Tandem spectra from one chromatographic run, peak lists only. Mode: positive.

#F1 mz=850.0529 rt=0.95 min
810.0117 : 32.4
808.9991 : 28.5
808.0043 : 100.0
807.8572 : 19.3
806.4775 : 15.4
799.2084 : 13.6
791.0372 : 14.0
695.9581 : 13.6
679.9686 : 16.2
675.9896 : 13.2
675.9501 : 14.0
656.5394 : 14.9
655.9718 : 19.3
639.8184 : 12.7
626.7464 : 14.9
623.8846 : 13.2
603.8843 : 14.0
583.9694 : 19.3
570.4518 : 13.2
563.9749 : 16.7
561.1635 : 13.2
543.9564 : 15.8
523.9496 : 12.7
471.9367 : 14.5
451.9612 : 15.8
379.0397 : 12.7
365.0133 : 13.2
349.1284 : 18.4
321.9266 : 13.6
299.9223 : 33.3
298.9821 : 15.8
284.8407 : 21.1
281.9793 : 14.5
228.9462 : 14.9
171.9884 : 19.7
155.9873 : 17.5

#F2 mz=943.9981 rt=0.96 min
944.0052 : 100.0
939.2231 : 7.3
924.4659 : 13.0
903.5449 : 16.1
853.1296 : 19.3
814.0121 : 18.2
790.9698 : 9.4
708.0229 : 12.0
626.7961 : 13.0
615.0227 : 16.1
594.8069 : 12.5
509.1517 : 6.8
507.4959 : 24.0
499.1618 : 2.6
494.8114 : 15.6
480.4665 : 28.6
442.4785 : 18.8
433.9560 : 19.8
424.4749 : 16.1
413.9008 : 18.8
386.9150 : 12.5
376.3514 : 33.3
332.3874 : 12.5
316.3445 : 16.1
271.0517 : 19.3
262.8734 : 18.2
188.0247 : 17.7
186.0214 : 17.7

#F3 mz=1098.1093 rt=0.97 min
1071.9604 : 6.2
1030.9110 : 4.2
977.9498 : 3.5
943.8095 : 4.7
759.7921 : 3.8
749.3499 : 6.4
743.0433 : 5.9
683.9290 : 3.8
640.8961 : 5.4
610.8000 : 4.8
474.0186 : 4.0
384.9092 : 7.8
339.8676 : 6.0
321.9444 : 6.8
311.0850 : 4.6
199.0152 : 4.8
179.0865 : 4.4
178.1130 : 4.7
177.9723 : 3.8
177.1006 : 28.8
161.0802 : 24.2
160.0767 : 100.0
159.0647 : 5.9
133.0598 : 5.0
132.1430 : 5.0
129.0566 : 5.9
120.9774 : 4.8
120.0052 : 5.5
118.0596 : 4.9
117.0562 : 4.8
115.0515 : 3.6
115.0259 : 5.4
111.0038 : 4.7
105.0754 : 7.7
105.0325 : 4.1
81.0525 : 7.4

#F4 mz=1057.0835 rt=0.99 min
1022.9959 : 15.9
1021.9522 : 18.9
1014.8767 : 27.4
1007.9837 : 13.4
996.4848 : 12.2
946.0548 : 19.5
944.9983 : 23.2
944.0574 : 26.8
943.9820 : 100.0
941.4020 : 14.0
921.9683 : 13.4
920.6876 : 12.8
918.8346 : 5.5
897.9956 : 24.4
890.9836 : 16.5
890.2174 : 12.2
885.9589 : 21.3
791.9890 : 18.3
755.2892 : 18.9
719.2573 : 14.6
640.8659 : 7.9
639.1339 : 19.5
614.8500 : 17.1
600.0168 : 15.2
599.8755 : 18.9
551.7268 : 17.7
523.9429 : 23.2
493.9485 : 14.0
438.7812 : 17.7
433.9999 : 28.1
413.9454 : 16.5
138.0485 : 25.0
136.0719 : 64.0

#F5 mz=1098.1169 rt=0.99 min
1033.5264 : 3.9
1006.0005 : 4.8
922.9839 : 3.7
922.0287 : 4.8
892.9332 : 3.5
736.7202 : 4.0
624.7449 : 5.1
417.1302 : 4.0
268.9978 : 4.6
178.1290 : 6.3
178.1077 : 3.8
177.1031 : 17.2
175.0320 : 4.5
162.0785 : 4.8
161.0794 : 26.0
161.0237 : 3.5
160.1073 : 6.4
160.0769 : 100.0
159.9899 : 4.9
159.8212 : 3.7
159.0623 : 4.2
136.8678 : 5.0
132.0767 : 6.0
118.0683 : 3.8
116.0592 : 4.4
115.0531 : 5.1
99.0678 : 4.7
97.0300 : 7.4
95.9977 : 4.8
93.0929 : 4.2
85.0535 : 4.4
84.9214 : 4.7
61.0308 : 4.5
47.9148 : 4.6

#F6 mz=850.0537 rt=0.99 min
809.9571 : 14.1
809.1870 : 9.7
808.9967 : 21.3
807.9979 : 100.0
807.0766 : 8.7
720.4106 : 20.9
693.9918 : 12.3
689.8964 : 11.2
676.9721 : 9.7
676.0196 : 12.3
658.7136 : 8.3
656.9882 : 14.8
655.5351 : 9.0
594.8215 : 9.0
583.9596 : 11.6
568.9744 : 13.4
564.7428 : 12.3
563.9716 : 9.0
545.9312 : 8.7
538.2437 : 14.1
482.0077 : 11.2
472.8147 : 12.3
471.9631 : 14.1
469.2511 : 8.7
455.6964 : 10.5
431.9458 : 15.2
411.9636 : 9.0
392.9674 : 11.6
357.2560 : 11.6
347.1008 : 11.2
346.9785 : 13.0
336.3287 : 9.0
267.9152 : 15.9
264.1140 : 13.0
227.9324 : 12.6
226.9479 : 13.7

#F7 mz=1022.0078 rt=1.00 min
1001.9520 : 16.5
984.3461 : 26.3
947.0223 : 15.8
946.0181 : 17.3
944.9908 : 21.8
944.9769 : 22.6
944.0969 : 24.8
944.0162 : 100.0
943.9986 : 37.6
943.9702 : 76.7
918.8527 : 19.5
881.4918 : 30.8
872.0274 : 22.6
823.2714 : 20.3
808.9775 : 31.6
808.0324 : 30.8
789.9962 : 20.3
740.7502 : 28.6
671.7623 : 31.6
654.7659 : 21.8
646.7542 : 14.3
635.9829 : 20.3
629.6096 : 21.1
585.9669 : 25.6
583.9452 : 27.8
567.7692 : 22.6
545.8522 : 22.6
531.8538 : 33.8
458.1342 : 15.8
231.0318 : 27.1
177.1051 : 33.8
160.0729 : 27.1
158.9569 : 33.1
132.9817 : 22.6
131.0061 : 27.1
101.0067 : 31.6

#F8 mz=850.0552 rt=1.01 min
817.0359 : 8.7
810.9941 : 10.2
809.0151 : 32.9
807.9989 : 100.0
799.7824 : 11.4
784.8137 : 7.5
731.5433 : 7.5
698.7962 : 12.3
697.0243 : 12.6
693.9786 : 9.3
675.9885 : 10.8
635.9579 : 12.6
582.7099 : 8.1
580.7370 : 9.0
571.8217 : 8.7
570.8702 : 8.1
564.0432 : 11.1
563.9741 : 8.4
544.9645 : 7.8
543.9800 : 13.2
523.9566 : 8.7
489.9976 : 13.8
451.9823 : 10.5
431.8053 : 11.7
379.7879 : 9.6
366.8636 : 10.8
350.9716 : 12.0
317.9572 : 9.9
311.1623 : 13.2
301.9698 : 16.8
299.9327 : 9.6
297.9987 : 9.3
247.2525 : 14.7
227.9385 : 10.8
173.9909 : 15.6
121.1241 : 10.2

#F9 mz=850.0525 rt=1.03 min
810.0154 : 11.2
809.9624 : 12.3
809.0360 : 29.3
808.9921 : 28.6
808.0717 : 25.0
807.9941 : 100.0
778.6031 : 19.2
699.1273 : 8.0
697.8701 : 10.9
696.7244 : 9.4
693.9849 : 13.8
676.0918 : 9.4
676.0400 : 19.2
675.9810 : 37.3
583.9852 : 13.0
580.8757 : 10.9
544.9456 : 12.3
543.9551 : 13.4
534.8366 : 10.9
523.9380 : 9.4
506.1246 : 12.0
495.9496 : 9.8
452.9558 : 13.0
436.9985 : 17.7
421.9731 : 11.6
372.9958 : 13.8
341.3845 : 14.1
339.9334 : 14.1
333.9676 : 11.6
299.9394 : 12.3
278.8829 : 17.0
259.9514 : 14.5
256.0577 : 14.9
245.9522 : 9.1
155.9773 : 14.5
145.9718 : 9.4

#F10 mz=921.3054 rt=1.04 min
913.5088 : 7.5
868.8034 : 6.7
793.6698 : 7.5
791.9927 : 7.1
790.9954 : 21.0
790.0978 : 7.7
789.9910 : 100.0
769.9827 : 8.2
698.9642 : 8.7
679.9699 : 7.3
678.9794 : 31.9
677.9743 : 57.8
675.9759 : 11.4
657.9789 : 9.3
657.9727 : 7.1
655.9642 : 8.9
574.0482 : 6.7
573.0785 : 6.7
566.9725 : 8.4
565.9656 : 20.4
545.9561 : 14.6
544.9595 : 7.6
543.9584 : 7.7
453.9501 : 31.8
451.9446 : 7.2
433.9476 : 20.1
431.9455 : 7.8
348.9699 : 6.7
341.9455 : 7.5
341.9241 : 11.8
339.9395 : 19.4
321.9301 : 17.0
301.9177 : 6.6
263.1347 : 6.6
247.9342 : 8.0
238.9545 : 9.9

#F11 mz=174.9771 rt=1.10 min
159.0667 : 46.1
156.9643 : 100.0
148.9592 : 45.0
139.9540 : 43.9
138.9524 : 83.5
122.9380 : 19.8
106.9917 : 38.5
104.0538 : 34.1

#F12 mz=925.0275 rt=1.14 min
923.0123 : 42.9
922.1564 : 2.1
922.0109 : 100.0
791.0042 : 4.7
789.9897 : 11.9
678.9758 : 5.6
677.9792 : 13.4
657.9849 : 3.9
565.9653 : 8.7
453.9562 : 2.6
433.9432 : 2.1
321.9274 : 4.9
319.9336 : 2.0
256.9704 : 2.5
227.9355 : 2.6

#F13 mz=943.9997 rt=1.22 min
943.9948 : 100.0
941.5978 : 2.7
940.6453 : 6.7
940.5333 : 12.8
936.9863 : 5.4
927.0884 : 6.4
922.0231 : 8.1
921.0806 : 7.4
904.0059 : 12.8
902.0024 : 9.8
866.8458 : 9.1
837.8981 : 11.5
831.9230 : 9.4
795.0672 : 10.4
700.7233 : 7.4
678.9208 : 11.1
678.3557 : 8.1
669.0159 : 10.8
664.6833 : 7.7
657.9886 : 12.1
626.2484 : 6.4
590.8432 : 10.4
586.9407 : 7.1
575.0245 : 15.8
568.7800 : 10.4
567.8073 : 10.4
541.7264 : 9.4
508.5054 : 15.1
507.5006 : 13.5
498.4885 : 12.8
486.4532 : 9.4
451.9782 : 13.8
433.9462 : 14.1
430.8505 : 15.5
205.2545 : 8.1
187.0599 : 12.5

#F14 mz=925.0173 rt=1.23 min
923.0097 : 40.0
922.0120 : 100.0
790.9799 : 6.3
789.9892 : 11.0
678.9780 : 5.2
677.9727 : 9.2
566.9470 : 3.0
565.9641 : 6.3
454.9365 : 2.9
453.9545 : 3.0
433.9449 : 2.4
321.9307 : 3.0

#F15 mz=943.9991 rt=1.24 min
943.9938 : 100.0
929.7990 : 9.6
920.4040 : 9.6
901.9825 : 15.8
865.1061 : 5.3
835.0717 : 17.7
819.0796 : 13.4
808.6890 : 10.5
789.2023 : 6.7
743.7326 : 13.9
658.9691 : 19.6
613.8389 : 7.2
582.6811 : 11.0
554.6151 : 7.7
510.3246 : 13.4
480.9771 : 17.7
462.0832 : 14.8
452.5029 : 19.1
447.8621 : 28.7
442.9979 : 17.7
436.2668 : 11.0
432.4962 : 21.1
395.4767 : 19.6
387.9022 : 8.1
384.3121 : 14.8
364.9638 : 15.8
91.0002 : 15.3

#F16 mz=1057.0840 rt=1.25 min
1054.9818 : 11.3
1039.9285 : 13.0
1038.3309 : 7.0
984.3651 : 22.6
948.4501 : 7.0
947.8311 : 9.1
946.0489 : 19.6
946.0060 : 13.0
945.9632 : 7.4
945.0073 : 27.4
944.9572 : 24.8
943.9786 : 100.0
942.7400 : 17.8
938.0099 : 16.1
921.9866 : 11.7
870.4062 : 11.3
870.1596 : 20.4
837.9902 : 19.1
799.8782 : 18.3
790.6566 : 19.6
789.9923 : 9.6
778.4148 : 10.0
760.6647 : 17.4
745.9760 : 13.9
584.7103 : 12.6
565.9828 : 10.0
546.9689 : 13.9
523.9020 : 13.0
415.7737 : 17.8
414.2816 : 18.7
154.0915 : 16.5
139.0137 : 8.7
137.0728 : 16.5
136.1145 : 18.7
136.0727 : 67.8
135.9821 : 21.7

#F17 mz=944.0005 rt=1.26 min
943.9941 : 100.0
923.2503 : 13.9
915.7908 : 10.0
901.9666 : 11.3
897.7276 : 10.0
884.7097 : 14.3
863.0762 : 6.5
857.8860 : 10.4
852.6883 : 13.9
844.0508 : 12.1
832.9567 : 13.4
799.2930 : 13.9
743.9933 : 11.7
726.0524 : 7.4
671.0974 : 10.0
662.6017 : 11.7
661.6389 : 7.4
646.0814 : 17.7
634.8544 : 6.1
594.7343 : 13.4
583.4742 : 12.5
571.0939 : 26.4
565.9782 : 15.1
532.7816 : 19.9
505.9728 : 16.0
480.4885 : 19.0
451.4918 : 23.4
433.4820 : 18.6
414.9180 : 12.1
412.3921 : 18.2
395.4689 : 17.7
386.8564 : 16.0
386.4729 : 19.0
359.2414 : 14.7
113.0620 : 7.4
107.0328 : 18.6

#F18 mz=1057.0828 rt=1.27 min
1040.8853 : 15.2
1039.9287 : 15.2
1024.9707 : 14.6
1021.9590 : 17.5
975.9161 : 14.6
970.7189 : 17.0
949.4803 : 14.6
946.0062 : 14.6
945.9389 : 12.3
945.0021 : 45.6
944.9823 : 24.0
943.9925 : 100.0
943.3659 : 14.0
938.5405 : 17.5
852.3629 : 22.2
841.7972 : 15.8
838.8433 : 21.6
823.6658 : 18.7
810.0481 : 18.7
801.7595 : 19.3
790.0134 : 17.5
759.6662 : 13.5
725.1196 : 21.1
714.5414 : 22.2
694.7721 : 12.9
677.9670 : 22.8
621.9277 : 18.7
564.7620 : 24.0
552.1900 : 16.4
520.7499 : 17.5
394.3062 : 14.0
181.9263 : 25.1
154.0792 : 21.1
138.9996 : 20.5
138.0743 : 15.8
136.0713 : 47.9

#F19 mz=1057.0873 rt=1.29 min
996.0140 : 16.7
946.0032 : 24.1
945.9597 : 24.1
945.0049 : 57.4
944.9632 : 37.0
944.0062 : 100.0
943.6416 : 22.8
930.5640 : 14.8
922.8572 : 14.2
922.0110 : 13.6
903.6289 : 19.1
884.0172 : 23.5
882.6685 : 14.8
882.3255 : 14.2
855.3346 : 21.0
805.7995 : 17.9
789.9965 : 30.9
783.8049 : 14.2
766.6984 : 22.2
733.6121 : 19.1
678.0084 : 21.0
665.7613 : 20.4
593.5312 : 16.1
583.4357 : 16.1
549.2521 : 16.1
547.7698 : 17.3
516.1094 : 29.0
448.5237 : 36.4
447.0328 : 24.1
331.9813 : 25.3
328.8411 : 21.0
139.0500 : 19.1
136.0763 : 49.4
136.0448 : 28.4
132.1133 : 24.7
54.9963 : 31.5

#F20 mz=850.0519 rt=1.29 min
810.0140 : 10.1
809.3627 : 13.4
809.0040 : 20.3
808.0012 : 100.0
776.5558 : 14.9
749.2575 : 8.3
695.9792 : 10.5
693.9802 : 9.4
676.0127 : 11.6
675.9720 : 9.4
655.9680 : 9.8
635.9730 : 13.0
601.4610 : 12.7
575.0150 : 14.1
563.9703 : 22.1
562.9566 : 14.1
561.9654 : 14.5
545.3410 : 13.4
544.9646 : 23.2
543.9197 : 14.1
523.9302 : 14.5
518.7806 : 11.2
515.9603 : 12.7
504.9839 : 8.0
472.9707 : 8.3
462.9950 : 14.5
452.9307 : 11.6
451.9520 : 23.2
391.9266 : 11.2
372.3582 : 11.2
359.9358 : 6.9
354.9726 : 8.7
349.9806 : 12.7
337.7612 : 6.9
309.2904 : 10.5
308.8355 : 9.8

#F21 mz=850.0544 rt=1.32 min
810.0388 : 17.9
809.0201 : 25.9
808.3383 : 17.4
807.9927 : 100.0
806.0595 : 13.9
750.0532 : 16.4
737.4175 : 19.9
723.6786 : 20.9
697.5290 : 14.9
676.9983 : 12.9
675.9805 : 35.8
651.2619 : 15.4
598.0345 : 15.4
583.9717 : 26.4
563.9630 : 15.4
546.7781 : 20.9
543.9662 : 19.9
542.7692 : 13.9
527.9734 : 23.4
471.9411 : 18.4
467.7005 : 23.9
452.0078 : 25.9
441.9807 : 18.9
439.9954 : 13.4
385.1281 : 16.9
351.9530 : 22.4
327.2190 : 14.9
319.9336 : 16.4
312.8850 : 13.9
287.0081 : 16.9
266.9226 : 20.9
245.9337 : 17.4
227.9416 : 19.4
175.9892 : 21.4
155.0095 : 26.4
139.9940 : 21.4

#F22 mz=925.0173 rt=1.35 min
923.0098 : 33.5
922.0090 : 100.0
790.9822 : 2.8
789.9928 : 14.6
678.9761 : 3.2
677.9793 : 8.0
657.9667 : 2.6
565.9654 : 7.2
545.9592 : 3.2
454.9359 : 2.7
453.9455 : 2.7
339.9418 : 2.1
319.9363 : 2.7
175.9877 : 2.4

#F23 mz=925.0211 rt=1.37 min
923.0099 : 33.2
922.0095 : 100.0
790.9939 : 3.0
789.9885 : 17.1
678.9924 : 2.1
678.9543 : 3.0
677.9808 : 10.3
566.9496 : 2.0
565.9578 : 4.3
453.9510 : 3.7
342.9115 : 2.2
339.9471 : 2.5
247.9357 : 3.4

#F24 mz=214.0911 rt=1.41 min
168.9791 : 40.0
164.0660 : 35.8
144.0831 : 40.0
138.9480 : 37.9
136.0740 : 100.0
133.9751 : 45.3
120.9533 : 21.1
115.9563 : 38.9
101.0047 : 38.9

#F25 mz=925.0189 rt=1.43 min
925.0165 : 2.3
923.0128 : 30.0
922.0096 : 100.0
791.0027 : 2.6
789.9945 : 14.2
678.9675 : 3.5
677.9680 : 7.1
657.9639 : 2.4
565.9508 : 2.9
453.9516 : 2.6
433.9443 : 2.7
321.9261 : 4.3
320.9309 : 2.3
319.9344 : 3.5

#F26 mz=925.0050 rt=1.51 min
925.0141 : 2.3
923.0118 : 37.6
922.0089 : 100.0
790.9869 : 3.8
790.0704 : 2.1
789.9851 : 12.4
678.9760 : 5.0
677.9819 : 10.2
565.9593 : 5.7
545.9557 : 2.6
454.9368 : 2.2
453.9548 : 2.6
433.9388 : 2.7
341.9400 : 4.0
321.9273 : 4.0
250.9117 : 2.1
236.9604 : 2.2

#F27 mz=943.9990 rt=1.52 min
940.2421 : 75.5
924.0181 : 46.9
903.9038 : 65.3
867.9650 : 44.9
847.9290 : 38.8
847.3784 : 28.6
810.7956 : 55.1
802.8697 : 53.1
790.0466 : 38.8
764.2642 : 67.4
708.8599 : 61.2
688.1619 : 46.9
659.0201 : 42.9
658.9792 : 59.2
646.9313 : 59.2
641.5966 : 53.1
640.9515 : 65.3
637.4091 : 30.6
595.2147 : 28.6
581.5477 : 36.7
569.4967 : 26.5
566.9774 : 44.9
542.7597 : 85.7
541.5734 : 46.9
527.1641 : 42.9
499.9914 : 28.6
498.4928 : 83.7
489.4601 : 63.3
483.0132 : 83.7
480.9858 : 49.0
480.4883 : 89.8
395.9834 : 85.7
375.9345 : 67.4
374.2423 : 100.0
232.2192 : 53.1
132.9886 : 77.5

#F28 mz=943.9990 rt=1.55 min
943.9982 : 100.0
922.1556 : 9.1
902.9825 : 15.0
902.8329 : 12.3
902.0338 : 15.0
901.6732 : 18.2
871.3046 : 15.5
849.3958 : 15.5
835.5316 : 12.3
830.0350 : 7.3
821.6674 : 12.3
788.1680 : 5.9
725.2746 : 10.9
722.3831 : 16.4
710.8908 : 5.9
701.2078 : 21.8
673.7498 : 12.7
668.4238 : 12.7
582.5800 : 17.3
575.0004 : 14.6
574.0129 : 12.3
570.9034 : 13.6
567.7596 : 10.9
565.9637 : 11.4
560.8758 : 8.2
507.5048 : 16.4
470.7138 : 12.3
459.4898 : 6.8
451.9991 : 18.6
384.0818 : 19.5
378.9621 : 14.6
302.2222 : 21.8
265.1468 : 9.1
264.0266 : 11.4
133.9819 : 14.1
132.9840 : 13.2

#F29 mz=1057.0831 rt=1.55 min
1013.9701 : 24.0
1013.9131 : 11.2
995.9818 : 16.3
978.6719 : 13.8
945.9926 : 13.3
945.0009 : 41.8
944.4087 : 9.7
944.0968 : 12.8
943.9838 : 100.0
943.8156 : 18.4
897.9418 : 18.4
888.9232 : 21.9
874.6623 : 15.3
871.9039 : 13.8
842.6574 : 16.8
776.6886 : 14.3
769.8977 : 19.4
732.1785 : 12.2
722.6506 : 14.3
684.7723 : 14.3
676.7235 : 15.8
664.0982 : 18.9
639.4105 : 14.8
625.8696 : 11.7
613.7598 : 19.4
610.7754 : 16.8
593.7200 : 13.3
561.1539 : 11.7
540.5085 : 14.8
457.9722 : 10.2
246.9991 : 15.3
216.0629 : 21.9
142.0335 : 9.7
140.0669 : 19.4
136.0706 : 39.8
96.9105 : 19.4

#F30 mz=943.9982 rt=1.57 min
933.7234 : 81.5
921.9925 : 37.1
902.0319 : 70.4
901.9601 : 77.8
867.5546 : 55.6
865.4045 : 74.1
843.9521 : 27.8
813.0414 : 27.8
790.9755 : 50.0
785.7338 : 46.3
768.0048 : 48.2
765.3871 : 50.0
730.7306 : 51.9
654.3534 : 53.7
649.6170 : 77.8
626.7961 : 33.3
516.8193 : 38.9
508.4154 : 59.3
501.6706 : 92.6
498.4795 : 87.1
489.5042 : 94.5
477.8612 : 61.1
203.0505 : 100.0
182.0525 : 50.0

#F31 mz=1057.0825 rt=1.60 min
1039.9268 : 10.2
1039.8838 : 12.1
1031.9342 : 6.8
1026.8832 : 7.6
1021.9573 : 15.1
1015.9236 : 8.7
1005.8495 : 7.2
961.9768 : 7.2
949.2780 : 11.4
945.9555 : 13.6
944.9890 : 14.4
943.9880 : 100.0
943.4798 : 9.1
926.6340 : 18.2
922.9964 : 12.1
921.9990 : 5.7
920.1567 : 13.3
914.1895 : 10.2
868.7396 : 15.9
864.1115 : 12.1
815.2963 : 14.4
809.9971 : 10.2
793.1379 : 19.7
789.9672 : 10.6
725.7253 : 9.1
708.8073 : 11.7
705.6950 : 9.1
623.8600 : 9.9
622.0518 : 11.4
548.8278 : 12.5
477.8092 : 8.7
271.8880 : 12.5
256.9504 : 13.3
136.0734 : 29.9
134.9514 : 16.7
97.9911 : 8.3

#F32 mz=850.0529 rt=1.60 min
809.9971 : 14.6
809.0067 : 48.4
807.9887 : 100.0
807.0261 : 15.6
800.9764 : 17.7
791.0542 : 18.2
696.0125 : 14.1
691.7119 : 13.5
675.9777 : 33.3
675.9414 : 18.2
655.9839 : 18.2
655.9731 : 17.7
655.9530 : 18.8
637.5602 : 16.7
627.1302 : 25.5
589.1029 : 14.1
583.9551 : 19.8
563.9440 : 23.4
558.9828 : 25.0
543.9420 : 15.6
541.9581 : 14.1
523.9469 : 22.9
511.7960 : 16.1
505.9639 : 20.3
505.1897 : 17.7
471.9368 : 19.8
457.8447 : 25.0
431.9791 : 21.9
431.9295 : 18.2
420.8621 : 15.6
348.9537 : 24.5
252.0829 : 26.6
243.9526 : 17.7
175.9839 : 15.1
160.9227 : 16.7
136.0379 : 17.7

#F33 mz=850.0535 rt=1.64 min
813.9670 : 15.0
808.9902 : 27.1
807.9984 : 100.0
695.9924 : 17.6
686.5394 : 15.5
679.6470 : 16.3
677.9773 : 16.3
677.0138 : 15.5
676.0104 : 15.5
675.9713 : 49.4
671.1076 : 14.2
667.8839 : 18.0
635.7071 : 14.2
584.0272 : 17.6
563.9766 : 22.7
549.7513 : 13.7
548.9396 : 15.5
544.9692 : 13.7
543.9940 : 15.0
543.9436 : 17.2
509.6999 : 13.7
498.7507 : 13.7
451.9570 : 14.6
441.0355 : 16.3
431.9294 : 20.2
391.8715 : 17.2
377.7815 : 24.9
340.9364 : 15.9
340.0144 : 15.5
332.9756 : 17.2
308.9510 : 15.0
232.9265 : 25.3
227.9506 : 16.7
182.9613 : 20.2
171.9910 : 14.6
118.9719 : 14.6

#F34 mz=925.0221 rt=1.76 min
925.0259 : 2.8
923.0176 : 46.3
922.0109 : 100.0
921.6519 : 2.0
789.9933 : 12.6
678.9808 : 4.9
677.9720 : 10.8
565.9643 : 6.9
453.9446 : 3.5
433.9416 : 2.6
321.9255 : 3.6
319.9387 : 2.1
247.9363 : 3.6
166.0274 : 2.2

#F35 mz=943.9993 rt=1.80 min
943.9912 : 100.0
942.3428 : 10.5
939.4002 : 9.5
927.7913 : 8.1
917.6406 : 5.2
887.4703 : 14.8
846.5214 : 20.9
789.9963 : 13.3
748.6909 : 14.8
735.1059 : 14.8
665.4736 : 17.1
658.9742 : 21.4
617.0729 : 20.9
596.7988 : 13.3
592.8670 : 17.6
589.7213 : 15.2
542.7552 : 12.9
395.9716 : 22.9
389.0594 : 17.6
329.7295 : 20.0
135.0045 : 13.8

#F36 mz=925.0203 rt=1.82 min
923.0112 : 45.3
922.0101 : 100.0
790.9880 : 6.4
789.9828 : 9.4
678.9563 : 4.1
677.9758 : 11.1
658.9736 : 3.6
657.9747 : 3.6
565.9568 : 5.2
545.9594 : 2.3
454.9344 : 2.7
453.9548 : 2.5
433.9466 : 3.0
411.9425 : 2.5
321.9316 : 3.5
299.9341 : 2.5
247.9322 : 2.0
175.9885 : 2.2

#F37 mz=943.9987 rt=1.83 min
943.9943 : 100.0
939.3700 : 3.8
929.5018 : 11.2
924.0185 : 15.4
902.9886 : 5.9
819.3304 : 8.6
790.0245 : 6.8
784.7637 : 4.7
707.6738 : 20.4
689.7607 : 13.3
626.6868 : 5.3
625.7355 : 11.5
620.7172 : 5.0
597.1248 : 5.3
584.5131 : 6.2
582.7869 : 9.8
543.1402 : 5.9
536.8826 : 9.2
527.8865 : 9.5
507.4872 : 15.1
498.4886 : 13.6
489.8964 : 13.3
442.5415 : 2.4
227.9566 : 11.5

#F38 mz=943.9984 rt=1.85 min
943.9935 : 100.0
936.7304 : 11.6
927.0519 : 5.3
918.4850 : 8.8
903.0307 : 6.6
901.9744 : 13.2
832.7268 : 5.3
829.9838 : 6.6
774.8152 : 9.7
764.1599 : 10.1
700.4915 : 2.8
690.6548 : 8.5
685.6218 : 4.7
677.9721 : 12.9
648.8058 : 8.2
639.7078 : 14.5
635.6469 : 11.0
628.5165 : 15.7
585.7792 : 11.6
558.7993 : 12.0
507.4781 : 13.8
499.1286 : 6.3
404.8647 : 7.6
400.4676 : 10.1
370.9424 : 7.6
368.8754 : 8.2
367.9700 : 16.7

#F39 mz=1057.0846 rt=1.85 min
1039.0173 : 9.1
993.9297 : 16.4
988.2529 : 9.1
977.9501 : 15.3
951.2657 : 8.0
950.5126 : 10.9
947.4943 : 7.7
946.0184 : 11.3
945.9694 : 9.9
944.9938 : 32.8
944.7333 : 9.5
943.9889 : 100.0
943.2168 : 9.9
942.3857 : 7.7
897.9303 : 16.8
851.5727 : 10.2
832.9565 : 10.9
830.0125 : 8.4
779.6870 : 10.6
733.1216 : 13.9
724.6533 : 13.5
708.3886 : 8.0
700.9235 : 18.2
675.7145 : 10.2
612.2029 : 17.2
564.9843 : 11.7
540.8882 : 12.4
508.0881 : 11.3
425.8499 : 10.9
412.8327 : 12.0
301.2060 : 11.7
137.0822 : 10.2
136.0729 : 38.3
135.0045 : 8.8
114.1026 : 17.9
52.9696 : 19.7

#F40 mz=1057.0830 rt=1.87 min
1039.9187 : 14.3
1034.0063 : 12.5
1021.9396 : 20.3
1009.9373 : 7.4
977.9749 : 11.7
946.9427 : 4.3
946.1529 : 10.8
945.9919 : 18.6
945.3878 : 6.5
945.0106 : 22.9
944.9696 : 41.1
943.9869 : 100.0
933.9120 : 11.3
898.0016 : 11.3
897.9540 : 12.5
836.1244 : 13.4
817.5309 : 4.8
809.7703 : 13.9
772.9382 : 12.1
751.0780 : 16.0
613.7007 : 13.0
598.5114 : 10.4
594.0645 : 14.7
585.8080 : 14.7
284.8944 : 10.8
188.0001 : 19.9
140.9587 : 16.0
137.0775 : 17.7
136.0745 : 69.7
57.0671 : 24.7

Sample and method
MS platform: maXis
Sample: dose: 10 µM; extract: methanol; run type: standard
Project: NIH Pharmacologically Active Library
MassIVE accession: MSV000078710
